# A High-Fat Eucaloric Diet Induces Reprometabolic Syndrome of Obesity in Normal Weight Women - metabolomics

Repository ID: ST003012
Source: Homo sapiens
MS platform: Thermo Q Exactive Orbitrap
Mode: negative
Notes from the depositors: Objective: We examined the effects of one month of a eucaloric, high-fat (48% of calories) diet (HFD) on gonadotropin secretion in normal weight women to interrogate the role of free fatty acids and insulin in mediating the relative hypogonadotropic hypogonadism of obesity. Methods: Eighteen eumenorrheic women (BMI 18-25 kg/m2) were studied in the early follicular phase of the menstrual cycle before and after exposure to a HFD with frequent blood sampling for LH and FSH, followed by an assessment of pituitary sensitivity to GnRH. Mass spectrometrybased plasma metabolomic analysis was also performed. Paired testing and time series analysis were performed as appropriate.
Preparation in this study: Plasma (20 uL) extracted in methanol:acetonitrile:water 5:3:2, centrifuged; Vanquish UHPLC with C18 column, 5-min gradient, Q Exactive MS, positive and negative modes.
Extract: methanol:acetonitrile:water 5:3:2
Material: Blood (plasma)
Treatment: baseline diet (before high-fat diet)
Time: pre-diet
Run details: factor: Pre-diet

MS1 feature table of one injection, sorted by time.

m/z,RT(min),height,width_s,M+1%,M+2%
131.035,0.05,1.2e4,3,-,-
100.998,0.06,1.4e5,3,-,-
118.926,0.08,1.7e5,3,-,-
83.026,0.08,1.4e4,14,-,-
131.035,0.09,1.4e4,3,-,-
233.978,0.09,1.3e4,24,-,-
115.002,0.09,1.4e4,8,-,-
185.118,0.09,1.2e4,10,-,-
116.924,0.15,4.4e4,4,-,-
94.982,0.19,2.2e4,11,-,-
131.035,0.21,1.4e4,11,-,-
117.931,0.21,1.2e4,26,-,-
116.924,0.23,3.9e4,3,-,-
116.961,0.23,2.0e4,3,-,-
196.072,0.24,1.2e4,10,-,-
116.923,0.26,3.9e4,2,-,-
131.035,0.27,1.2e4,5,-,-
94.982,0.28,2.5e4,13,-,-
83.026,0.28,1.5e4,5,-,-
116.923,0.29,4.2e4,5,-,-
115.002,0.34,1.3e4,3,-,-
115.002,0.38,1.5e4,5,-,-
145.051,0.39,1.6e4,8,-,-
83.026,0.39,1.3e4,5,-,-
131.035,0.39,1.2e4,4,-,-
144.974,0.39,1.2e4,22,-,-
100.998,0.41,1.4e5,4,-,-
116.961,0.41,2.5e4,11,-,-
142.995,0.41,1.2e4,17,-,-
138.018,0.41,1.2e4,8,-,-
122.032,0.43,1.2e4,12,-,-
118.926,0.44,1.9e5,3,-,-
112.026,0.44,1.2e4,12,-,-
141.988,0.44,1.2e4,8,-,-
216.853,0.46,1.8e5,1,-,-
217.854,0.46,4.9e4,1,-,-
692.017,0.48,2.6e5,1,-,-
230.982,0.48,2.0e5,2,-,-
420.010,0.48,1.9e5,2,-,-
696.512,0.48,1.6e5,2,-,-
